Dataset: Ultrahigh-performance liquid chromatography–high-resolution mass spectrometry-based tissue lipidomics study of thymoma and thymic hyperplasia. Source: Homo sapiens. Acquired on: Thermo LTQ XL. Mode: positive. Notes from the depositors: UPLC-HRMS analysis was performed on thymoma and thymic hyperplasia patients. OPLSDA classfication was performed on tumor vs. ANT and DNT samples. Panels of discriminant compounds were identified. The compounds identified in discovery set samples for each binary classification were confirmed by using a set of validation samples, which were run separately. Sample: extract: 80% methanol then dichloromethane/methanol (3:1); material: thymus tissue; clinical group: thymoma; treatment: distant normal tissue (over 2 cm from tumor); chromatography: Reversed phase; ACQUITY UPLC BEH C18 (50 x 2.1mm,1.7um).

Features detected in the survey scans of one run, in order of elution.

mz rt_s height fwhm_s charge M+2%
117.138 14 6.6e4 8 - -
123.055 22 4.8e4 28 - -
121.122 23 6.7e4 17 - -
430.406 24 1.4e4 22 - -
502.314 25 4.7e3 16 - -
402.392 25 4.2e3 29 - -
388.392 25 4.1e3 29 - -
356.351 25 4.0e3 22 - -
145.169 27 6.4e4 5 - -
384.346 27 4.4e4 15 - -
481.688 30 7.9e4 5 2 -
436.167 30 7.8e4 5 2 -
527.208 30 7.2e4 5 2 -
400.167 30 4.2e4 4 2 -
451.177 30 2.4e4 5 2 -
354.646 30 1.0e4 9 - -
563.217 30 8.4e3 7 2 -
445.686 30 7.9e3 7 - -
405.656 30 6.6e3 6 - -
572.728 30 6.1e3 7 - -
520.330 31 4.7e4 6 - -
162.149 31 4.6e4 5 - -
194.138 31 3.8e4 5 - -
120.101 31 3.7e4 5 - -
564.355 31 2.4e4 6 - -
533.199 31 1.7e4 7 - -
532.698 31 1.5e4 9 - -
608.382 31 1.4e4 6 - -
578.218 31 1.3e4 5 - -
443.672 31 1.2e4 10 2 -
652.408 31 1.1e4 5 - -
571.722 31 5.9e3 6 - -
489.191 31 5.7e3 5 - -
696.434 31 5.3e3 4 - -
555.333 31 4.7e3 6 - -
148.096 32 6.2e4 4 - -
114.066 32 5.5e4 4 - -
204.123 32 4.7e4 5 - -
136.061 32 4.0e4 4 - -
182.103 32 3.9e4 4 - -
127.122 32 2.9e4 5 - -
144.080 32 2.4e4 5 - -
345.271 32 2.0e4 4 - -
192.123 32 1.6e4 4 - -
166.086 32 1.5e4 7 - -
127.072 32 1.5e4 4 - -
217.104 32 1.2e4 5 - -
437.233 32 1.1e4 4 - -
155.154 32 9.9e3 5 - -
400.171 32 9.2e3 4 - -
283.175 32 8.8e3 5 - -
175.122 32 8.5e3 4 - -
284.207 32 7.3e3 10 - -
160.133 32 6.8e3 4 - -
126.021 32 6.7e3 4 - -
146.117 32 5.8e3 6 - -
680.422 32 4.9e3 4 - -
261.131 33 6.4e4 4 - -
305.157 33 6.2e4 5 - -
254.165 33 3.1e4 6 - -
195.122 33 2.9e4 7 - -
349.182 33 2.4e4 5 - -
302.279 33 2.4e4 4 - -
239.149 33 2.3e4 7 - -
212.149 33 1.9e4 4 - -
350.288 33 1.6e4 5 - -
173.078 33 1.6e4 4 - -
409.181 33 1.5e4 6 - -
275.232 33 1.5e4 4 - -
246.170 33 1.3e4 5 - -
258.110 33 1.3e4 8 - -
556.209 33 1.2e4 7 - -
393.207 33 1.0e4 5 - -
202.180 33 8.2e3 4 - -
363.159 33 7.3e3 4 - -
133.097 33 6.1e3 5 - -
489.694 33 6.0e3 7 - -
540.695 33 6.0e3 5 - -
246.207 33 5.6e3 6 - -
464.184 33 5.3e3 5 - -
548.345 33 5.1e3 7 - -
212.118 33 4.8e3 4 - -
174.938 34 3.9e4 6 - -
259.238 34 3.5e4 5 - -
234.206 34 2.1e4 5 - -
200.164 34 2.0e4 6 - -
172.133 34 1.9e4 5 - -
365.156 34 1.7e4 5 - -
199.990 34 1.5e4 5 - -
633.236 34 1.4e4 6 - -
497.201 34 1.3e4 5 - -
288.253 34 1.3e4 6 - -
215.125 34 1.2e4 4 - -
624.241 34 9.8e3 4 - -
450.168 34 9.6e3 6 - -
186.149 34 9.2e3 5 - -
277.104 34 8.5e3 5 - -
529.220 34 8.1e3 10 - -
526.200 34 6.6e3 11 - -
528.717 34 5.6e3 7 - -
230.175 35 6.5e4 5 - -
250.177 35 6.2e4 4 - -
165.102 35 4.2e4 4 - -
516.329 35 3.7e4 4 - -
409.160 35 2.7e4 5 - -
602.251 35 2.4e4 5 1 -
285.253 35 2.3e4 5 - -
289.248 35 2.3e4 5 - -
266.151 35 2.2e4 4 - -
693.293 35 2.1e4 5 - -
243.207 35 1.8e4 6 - -
198.635 35 1.7e4 10 - -
555.225 35 1.4e4 6 - -
378.320 35 1.3e4 11 - -
533.705 35 1.2e4 10 2 -
633.265 35 1.2e4 7 - -
496.697 35 1.2e4 10 - -
693.305 35 1.1e4 5 - -
634.257 35 1.1e4 5 - -
242.175 35 1.1e4 5 - -
193.143 35 1.1e4 4 - -
588.236 35 1.1e4 5 - -
436.674 35 1.0e4 8 - -
634.240 35 9.9e3 6 - -
321.130 35 9.6e3 5 - -
579.727 35 9.3e3 7 - -
540.214 35 8.5e3 7 - -
218.139 35 8.2e3 6 - -
578.720 35 7.0e3 8 2 -
212.165 35 6.7e3 5 - -
310.912 35 6.4e3 5 - -
260.186 35 6.4e3 4 - -
316.174 35 4.5e3 4 - -
239.212 35 6.3e4 5 - -
474.282 35 3.2e4 8 - -
588.386 35 2.5e4 4 - -
251.185 35 2.2e4 5 - -
660.454 35 1.7e4 5 - -
226.180 35 1.6e4 7 - -
256.191 35 1.5e4 5 - -
482.695 35 1.3e4 9 2 -
476.263 35 1.3e4 6 - -
602.262 35 9.6e3 5 - -
272.222 35 8.3e3 4 - -
647.251 35 6.5e3 4 - -
232.190 35 6.5e3 7 - -
660.444 36 6.8e4 4 1 -
839.336 36 5.0e4 4 1 -
616.417 36 3.2e4 4 - -
244.227 36 3.2e4 4 - -
818.407 36 2.9e4 5 - -
235.123 36 2.2e4 4 - -
240.195 36 2.1e4 7 - -
632.413 36 1.9e4 5 - -
246.251 36 1.9e4 5 - -
518.308 36 1.5e4 9 - -
319.293 36 1.4e4 6 - -
258.206 36 1.1e4 5 - -
270.207 36 6.6e3 5 - -
318.310 37 6.1e4 8 - -
632.252 37 5.5e4 8 1 -
318.279 37 4.6e4 6 - -
318.281 37 4.5e4 8 - -
433.251 37 4.0e4 8 - -
318.321 37 3.0e4 5 - -
245.129 37 1.7e4 7 - -
318.256 37 1.4e4 4 - -
450.377 37 1.3e4 5 - -
851.407 37 1.2e4 4 - -
260.258 37 1.2e4 5 - -
135.077 37 1.0e4 4 - -
479.322 37 7.2e3 8 - -
274.296 38 7.0e4 4 - -
274.252 38 6.5e4 6 - -
274.254 38 4.9e4 7 - -
192.138 38 4.8e4 5 - -
196.738 38 3.6e4 14 - -
286.143 38 2.2e4 5 - -
416.222 38 2.1e4 6 - -
733.516 38 1.8e4 6 - -
162.112 38 1.3e4 5 - -
254.212 38 9.6e3 9 - -
256.246 38 8.9e3 9 - -
486.283 38 8.8e3 9 - -
119.083 38 8.3e3 4 - -
190.788 38 6.5e3 6 - -
621.273 39 7.7e4 8 1 10
275.282 39 6.1e4 4 - -
483.247 39 3.1e4 8 1 -
319.309 39 3.1e4 5 - -
435.244 39 3.0e4 6 - -
437.182 39 2.7e4 6 - -
108.060 39 2.5e4 6 - -
794.508 39 1.8e4 6 - -
851.392 39 1.7e4 5 - -
256.251 39 1.6e4 5 - -
872.329 39 1.5e4 8 - -
242.211 39 1.2e4 10 - -
241.468 39 9.0e3 9 - -
269.165 40 7.5e4 5 - -
